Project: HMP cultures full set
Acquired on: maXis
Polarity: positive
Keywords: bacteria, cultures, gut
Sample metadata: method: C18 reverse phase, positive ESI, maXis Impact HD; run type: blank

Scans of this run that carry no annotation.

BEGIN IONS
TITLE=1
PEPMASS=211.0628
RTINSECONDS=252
83.0465 1
86.0632 20
98.0250 1
109.0585 1
114.0461 1
124.0526 1
125.0203 2
126.9355 1
128.0408 1
131.8899 1
137.0179 1
138.0717 3
140.0936 1
142.9629 1
144.0247 1
146.0896 1
153.0075 1
154.0156 5
169.0014 1
183.0785 6
185.0876 1
186.9939 1
194.0446 3
211.0626 100
END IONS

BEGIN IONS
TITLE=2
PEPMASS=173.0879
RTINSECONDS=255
81.0396 8
86.0653 11
87.0132 14
89.0252 58
95.0480 18
98.9379 10
103.0344 29
110.0286 5
112.0314 10
117.0492 9
118.9396 8
119.9106 11
126.0077 8
126.9655 11
131.8999 10
133.8766 9
145.9066 10
149.8844 18
153.0721 7
155.0452 9
160.0215 9
173.0897 100
END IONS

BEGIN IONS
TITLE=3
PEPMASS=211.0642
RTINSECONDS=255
86.0251 2
86.0637 14
98.0210 12
112.9161 2
113.8609 1
114.0484 2
124.9431 3
127.9538 2
138.0752 6
139.0856 2
140.0875 3
141.0489 2
153.0026 3
153.0750 3
154.0136 6
155.0161 2
165.0800 2
173.0847 1
183.0670 4
188.9117 1
189.0061 2
194.0453 3
211.0636 100
END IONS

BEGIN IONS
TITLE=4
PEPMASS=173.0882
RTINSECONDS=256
75.0255 9
81.0494 8
83.0189 9
83.0519 9
85.0667 24
89.0207 25
90.9155 9
95.0476 20
97.0297 9
97.9545 8
103.0350 54
114.9921 9
115.9582 17
117.0447 9
128.9371 9
129.9327 13
131.9474 11
139.9817 13
144.9251 8
145.9955 8
149.8891 5
153.9268 8
161.8672 5
167.9300 12
173.0883 100
END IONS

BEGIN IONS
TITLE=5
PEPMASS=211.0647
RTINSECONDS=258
81.0204 2
86.0649 14
98.0228 7
98.0406 2
99.0281 1
114.0329 3
114.0472 5
127.0395 4
135.0403 2
137.0210 2
138.0760 5
139.0723 2
151.9822 1
153.9850 1
154.0097 2
155.0318 2
156.0985 1
161.0320 2
172.9525 1
182.9231 1
183.0803 12
184.0777 2
195.0446 2
209.0459 2
211.0643 100
END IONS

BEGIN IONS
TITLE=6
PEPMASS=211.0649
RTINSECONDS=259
86.0631 12
98.0235 13
114.0465 4
137.9916 1
138.0728 1
144.0284 2
149.0566 2
149.9601 1
153.9729 3
154.0147 10
156.0414 2
183.0825 7
184.0820 5
187.9985 3
194.0495 1
211.0653 100
END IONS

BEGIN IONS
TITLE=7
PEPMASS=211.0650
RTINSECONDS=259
86.0624 15
98.0203 4
99.0263 3
113.0352 3
114.0490 1
115.0444 2
119.9720 3
125.9273 2
131.8740 2
136.0485 2
138.0778 5
138.0966 2
150.0768 3
154.0118 6
166.0550 3
167.0988 2
167.9916 2
174.8114 2
176.8064 2
183.0768 3
184.0656 3
190.0446 2
209.0570 1
211.0660 100
END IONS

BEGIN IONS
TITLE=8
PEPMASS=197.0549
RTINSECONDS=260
81.9306 2
83.0554 2
84.0512 2
87.0296 2
98.0209 3
100.0307 2
113.0269 3
113.8924 2
115.9151 4
120.0389 2
121.0414 2
124.0153 2
124.0649 6
133.9178 2
138.9434 2
141.0886 2
151.0137 1
153.0634 3
154.0161 6
156.0125 1
169.0715 11
174.9956 2
192.9276 1
197.0543 100
END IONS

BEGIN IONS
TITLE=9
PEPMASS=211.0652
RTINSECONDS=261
84.9261 2
86.0641 8
98.0222 12
99.0532 1
111.0092 2
114.0476 1
125.9387 1
138.0774 5
139.0788 1
154.0161 7
155.0150 1
167.1116 1
169.9269 1
169.9503 2
176.9639 2
183.0858 3
183.9289 1
185.8699 1
194.0443 2
196.0551 1
208.0333 2
211.0659 100
END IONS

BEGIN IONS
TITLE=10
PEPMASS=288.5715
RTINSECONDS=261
84.0483 11
86.0624 15
110.0288 68
110.9298 17
111.0230 8
116.0275 100
120.9972 10
134.0431 12
138.9186 14
139.9630 12
152.9973 9
166.0600 16
172.0125 10
175.0489 16
178.0640 20
183.0793 9
197.9406 14
211.0639 19
223.0829 15
233.8503 9
239.0490 11
246.9201 10
248.9925 10
251.0563 49
252.0596 8
253.0521 11
253.9041 21
257.0369 8
END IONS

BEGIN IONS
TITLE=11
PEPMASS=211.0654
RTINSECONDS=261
86.0651 18
87.0697 2
98.0251 7
99.0253 2
114.0463 5
117.9555 2
127.0385 3
138.0749 3
138.1013 3
154.0166 4
155.0970 2
157.9601 2
159.9943 2
166.0582 1
167.0939 4
168.0765 2
177.0924 2
180.9465 3
183.0826 10
184.0821 2
194.0420 2
202.9742 2
211.0666 100
END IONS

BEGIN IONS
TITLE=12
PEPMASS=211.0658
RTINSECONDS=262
81.0027 2
84.9262 2
86.0639 31
87.0672 2
98.0231 8
99.9323 2
111.9837 2
114.0409 2
125.0225 2
127.0389 2
138.0764 10
146.0067 3
153.0097 2
154.0162 5
155.0197 1
155.0977 3
156.0478 2
165.0446 2
165.0788 2
166.0394 4
168.0381 2
168.0741 2
168.9004 2
181.0377 1
183.0821 16
195.0473 2
204.9663 2
211.0659 100
END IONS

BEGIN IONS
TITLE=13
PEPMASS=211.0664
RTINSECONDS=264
86.0653 25
97.0035 2
98.0219 11
98.1155 1
98.9366 1
113.0280 2
113.9360 2
127.0375 3
136.9839 2
142.9916 2
143.9417 3
152.0096 2
154.0172 10
155.0261 1
164.9250 2
167.0914 2
169.0136 1
170.0357 1
170.8975 1
175.0856 2
177.0464 2
182.0674 2
183.0799 7
185.1030 1
186.9508 2
195.0380 1
211.0656 100
END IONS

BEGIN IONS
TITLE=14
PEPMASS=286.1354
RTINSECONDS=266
81.0353 6
83.0293 9
85.0687 19
86.0650 100
87.0628 7
110.0318 16
116.0252 9
122.0275 10
124.9448 8
131.0156 10
132.0532 91
143.0663 10
151.0650 12
155.0902 7
167.9390 12
178.0627 11
182.9287 6
188.8943 7
212.0484 9
223.0707 10
226.0053 10
230.8506 8
241.0243 7
245.8261 4
251.0012 7
251.0624 27
261.9202 8
267.0791 11
END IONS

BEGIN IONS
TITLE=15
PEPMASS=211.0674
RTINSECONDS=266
84.9281 2
86.0649 18
98.0231 6
99.0219 2
113.9187 3
114.0520 5
138.0771 6
153.0092 5
154.0168 9
155.1036 3
165.9547 2
166.0602 2
167.0610 3
167.9758 3
171.0262 2
178.8822 2
183.0802 10
193.0617 1
194.0468 2
196.0045 2
211.0665 100
END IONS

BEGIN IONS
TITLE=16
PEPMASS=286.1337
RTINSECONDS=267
81.0420 7
86.0648 91
87.0691 3
116.0286 5
132.0537 100
155.0869 13
170.9760 4
END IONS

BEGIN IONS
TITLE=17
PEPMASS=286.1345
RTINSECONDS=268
85.0691 8
86.0653 51
87.0687 5
95.0477 3
110.0334 5
116.0295 4
132.0540 100
133.0555 6
137.0835 4
155.0883 12
240.1479 4
286.1344 7
END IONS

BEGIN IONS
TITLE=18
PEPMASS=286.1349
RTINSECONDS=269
79.0255 5
84.0495 4
85.0629 8
86.0651 67
87.0691 4
95.0498 5
101.0253 7
110.0313 13
126.0483 4
132.0542 100
133.0600 9
137.0815 3
149.9679 7
151.0693 4
155.0901 13
183.0776 5
210.0261 5
214.0520 5
221.0211 4
222.0162 4
224.0819 7
228.0938 4
234.9555 7
245.0002 4
245.0266 5
251.0590 6
256.9887 5
270.9359 4
END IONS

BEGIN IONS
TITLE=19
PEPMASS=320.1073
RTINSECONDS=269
81.0410 3
85.0706 3
103.0135 5
120.0373 89
121.0405 10
149.0067 5
155.0869 12
156.0887 3
166.0264 100
167.0279 13
END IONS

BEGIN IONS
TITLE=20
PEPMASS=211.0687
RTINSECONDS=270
81.0025 2
86.0287 2
86.0669 10
88.0711 1
98.0249 10
109.0270 1
112.9495 2
114.0503 2
115.9641 2
135.0469 2
137.0215 2
138.0750 3
148.9608 1
152.0093 2
153.0125 2
154.0192 7
155.0286 2
160.9571 1
169.0369 2
174.8182 2
183.0859 2
184.0841 1
185.0888 2
186.8922 1
190.0176 3
198.0512 2
201.0228 3
211.0687 100
END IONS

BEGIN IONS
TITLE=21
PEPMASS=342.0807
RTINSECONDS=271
86.0665 16
88.9218 11
110.0272 9
142.0088 9
155.0804 9
166.0014 7
175.9460 8
178.0172 8
184.9106 6
188.0039 8
190.9675 7
205.8918 13
208.0289 12
210.7729 5
229.0493 5
229.0753 11
235.9763 6
243.8558 7
255.9758 6
260.9528 5
266.9681 6
281.0561 6
290.8358 5
295.9739 11
299.7952 7
326.0548 9
340.0727 13
342.0775 100
END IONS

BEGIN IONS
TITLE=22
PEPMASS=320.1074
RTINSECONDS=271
120.0378 87
121.0405 7
155.0888 3
166.0276 100
167.0282 11
END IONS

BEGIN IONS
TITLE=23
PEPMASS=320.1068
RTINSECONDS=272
83.0554 7
103.0170 8
109.9783 9
119.0026 7
120.0392 63
125.0008 9
166.0264 100
167.0252 18
168.0353 7
170.9309 7
181.0241 7
195.0002 9
201.0756 7
208.9946 8
218.7874 10
223.0592 10
224.9643 7
251.0056 7
259.0525 8
277.0245 8
284.0291 7
298.9853 11
300.9172 10
303.0122 7
304.9546 12
307.8973 7
316.9917 7
317.9973 9
END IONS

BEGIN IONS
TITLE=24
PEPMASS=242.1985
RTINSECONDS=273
98.9442 6
111.9857 8
112.8958 12
120.0383 10
125.0293 10
131.0387 4
138.0034 12
193.0061 7
200.1650 12
203.8406 13
223.0886 6
242.1969 100
END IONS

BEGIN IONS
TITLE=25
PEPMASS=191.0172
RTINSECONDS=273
86.0636 5
123.9661 5
133.0193 7
140.9056 6
144.9985 8
149.8884 4
150.0499 5
165.0138 7
189.0010 50
191.0185 100
END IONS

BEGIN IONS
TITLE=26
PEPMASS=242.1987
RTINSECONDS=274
85.0219 13
98.0242 5
121.0592 9
137.0252 6
144.8985 5
152.0228 8
152.0634 9
160.0066 6
179.9717 7
187.9623 8
192.8192 6
209.9795 8
211.0772 7
225.0318 13
242.2006 100
END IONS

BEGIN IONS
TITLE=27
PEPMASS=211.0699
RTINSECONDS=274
86.0651 22
88.9177 2
98.0262 15
110.0297 2
111.9843 3
114.0524 7
115.0590 2
120.9942 3
122.9913 1
126.0820 2
127.0392 5
136.9415 3
153.0396 3
154.0225 9
155.0229 3
183.0843 18
211.0702 100
END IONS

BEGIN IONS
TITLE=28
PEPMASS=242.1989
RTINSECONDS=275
85.0684 4
86.0744 6
120.0378 10
128.0257 3
136.9255 4
140.0928 4
152.9413 6
154.0167 5
163.0523 3
174.9650 7
183.0325 3
187.0444 8
193.0311 4
197.0554 5
205.0917 4
224.0539 4
224.9381 4
225.0472 5
231.0124 6
242.1996 100
END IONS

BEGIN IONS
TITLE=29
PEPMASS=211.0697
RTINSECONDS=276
84.9288 3
86.0426 2
86.0652 17
98.0281 6
110.0251 5
111.0251 2
111.9846 2
114.0525 5
117.9534 4
126.0325 4
130.9562 3
138.0789 6
140.0866 2
153.9955 2
154.0195 5
155.1026 6
166.0675 2
167.0159 4
183.0466 2
183.0860 15
211.0693 100
END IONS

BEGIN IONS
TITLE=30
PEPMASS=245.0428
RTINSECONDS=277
81.0045 14
83.0575 14
84.9280 7
87.0688 9
100.9079 11
120.0372 27
121.0400 9
122.9978 16
124.0378 11
133.0290 5
139.0388 13
154.0194 31
166.9489 11
172.9512 10
181.0343 26
198.9358 8
199.9023 15
200.0347 7
202.9726 9
204.7632 11
207.1485 14
215.0071 10
224.0170 13
224.9652 10
245.0429 100
END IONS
